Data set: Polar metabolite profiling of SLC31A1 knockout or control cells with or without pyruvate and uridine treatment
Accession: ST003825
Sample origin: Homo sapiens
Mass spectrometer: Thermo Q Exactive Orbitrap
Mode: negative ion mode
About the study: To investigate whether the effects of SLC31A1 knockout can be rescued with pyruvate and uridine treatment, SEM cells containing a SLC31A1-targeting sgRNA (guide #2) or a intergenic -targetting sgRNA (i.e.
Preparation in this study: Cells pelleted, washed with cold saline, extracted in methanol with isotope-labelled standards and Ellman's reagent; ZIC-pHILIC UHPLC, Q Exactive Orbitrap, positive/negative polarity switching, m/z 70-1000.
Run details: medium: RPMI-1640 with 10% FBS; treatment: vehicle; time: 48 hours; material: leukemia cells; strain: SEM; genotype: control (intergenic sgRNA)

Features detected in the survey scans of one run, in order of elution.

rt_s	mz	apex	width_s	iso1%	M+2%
1072	587.852	1.3e5	4	-	-
1072	122.931	1.3e5	29	-	-
1072	614.305	1.0e5	9	-	-
1072	188.870	9.9e4	10	-	-
1073	548.829	3.0e5	13	-	-
1073	555.826	1.1e5	12	-	-
1073	506.910	8.2e4	6	-	-
1073	685.718	7.4e4	9	-	-
1073	96.988	1.4e6	35	-	-
1073	877.713	9.9e5	19	-	-
1073	171.961	7.6e5	31	-	-
1073	256.927	6.9e5	27	-	-
1073	124.002	5.2e5	37	-	-
1073	792.246	4.1e5	16	-	-
1073	167.961	3.8e5	29	-	-
1073	134.973	3.6e5	35	-	-
1073	156.955	3.3e5	23	-	-
1073	165.973	3.1e5	12	-	-
1073	692.786	2.4e5	19	-	-
1073	454.352	2.3e5	14	61	-
1073	944.028	2.1e5	15	-	-
1073	182.989	1.8e5	18	-	-
1073	100.219	1.0e5	20	-	-
1073	401.083	9.8e4	13	-	-
1073	611.815	9.1e4	12	-	-
1073	229.966	8.0e4	4	-	-
1075	453.850	1.5e6	19	-	-
1075	184.968	1.3e6	34	-	-
1075	230.936	1.2e6	25	-	-
1075	82.975	9.8e5	31	-	-
1075	526.829	9.0e5	18	10	-
1075	789.409	8.1e5	16	-	-
1075	654.791	7.9e5	12	-	-
1075	686.281	7.9e5	15	-	-
1075	732.095	7.6e5	20	-	-
1075	484.850	7.3e5	19	-	-
1075	772.250	6.8e5	13	59	-
1075	838.063	6.7e5	15	-	-
1075	560.318	5.9e5	16	54	-
1075	825.231	5.6e5	12	-	-
1075	402.884	4.6e5	23	-	-
1075	91.639	4.4e5	18	-	-
1075	895.373	3.8e5	20	-	-
1075	878.216	3.7e5	13	-	-
1075	760.759	3.2e5	13	-	-
1075	767.752	2.9e5	15	-	-
1075	392.856	2.8e5	26	-	-
1075	832.745	2.4e5	9	-	-
1075	103.413	2.1e5	7	-	-
1075	168.962	2.1e5	32	-	-
1075	82.973	1.9e5	31	-	-
1075	335.398	1.9e5	15	-	-
1075	70.313	1.9e5	10	-	-
1075	315.402	1.9e5	19	-	-
1075	388.888	1.8e5	6	-	-
1075	377.910	1.6e5	15	-	-
1075	91.638	1.5e5	19	-	-
1075	85.752	1.5e5	9	-	-
1075	76.200	1.5e5	15	-	-
1075	83.726	1.2e5	13	-	-
1075	120.972	1.2e5	7	-	-
1075	73.727	1.2e5	13	-	-
1075	85.752	1.1e5	10	-	-
1075	654.303	1.1e5	8	-	-
1075	698.277	1.0e5	16	-	-
1075	286.974	8.4e4	4	-	-
1076	399.885	1.3e6	20	-	-
1076	613.302	6.4e5	16	-	-
1076	633.297	5.4e5	20	-	-
1076	653.799	4.0e5	17	-	-
1076	648.120	1.5e5	10	-	-
1076	187.956	1.4e6	29	-	-
1076	908.712	1.3e6	23	-	-
1076	253.927	1.3e6	29	-	-
1076	480.853	8.7e5	22	-	-
1076	465.856	7.2e5	18	-	-
1076	864.724	7.2e5	22	55	-
1076	754.088	7.0e5	22	-	-
1076	983.679	6.9e5	16	-	-
1076	719.266	6.7e5	19	89	-
1076	950.694	6.6e5	20	26	-
1076	666.283	6.5e5	17	-	-
1076	860.053	5.1e5	15	-	-
1076	295.406	5.0e5	22	-	-
1076	739.262	4.6e5	19	107	-
1076	970.689	4.5e5	22	-	-
1076	759.766	3.8e5	19	-	-
1076	505.848	3.6e5	19	-	-
1076	620.816	3.1e5	15	-	-
1076	481.887	3.0e5	19	-	-
1076	931.195	3.0e5	9	-	-
1076	706.784	2.7e5	16	-	-
1076	726.781	2.5e5	19	-	-
1076	227.022	2.1e5	13	-	-
1076	271.946	2.0e5	14	-	-
1076	73.978	1.9e5	7	-	-
1076	813.739	1.8e5	9	-	-
1076	790.077	1.6e5	6	-	-
1076	81.991	1.4e5	12	-	-
1076	285.990	1.1e5	6	-	-
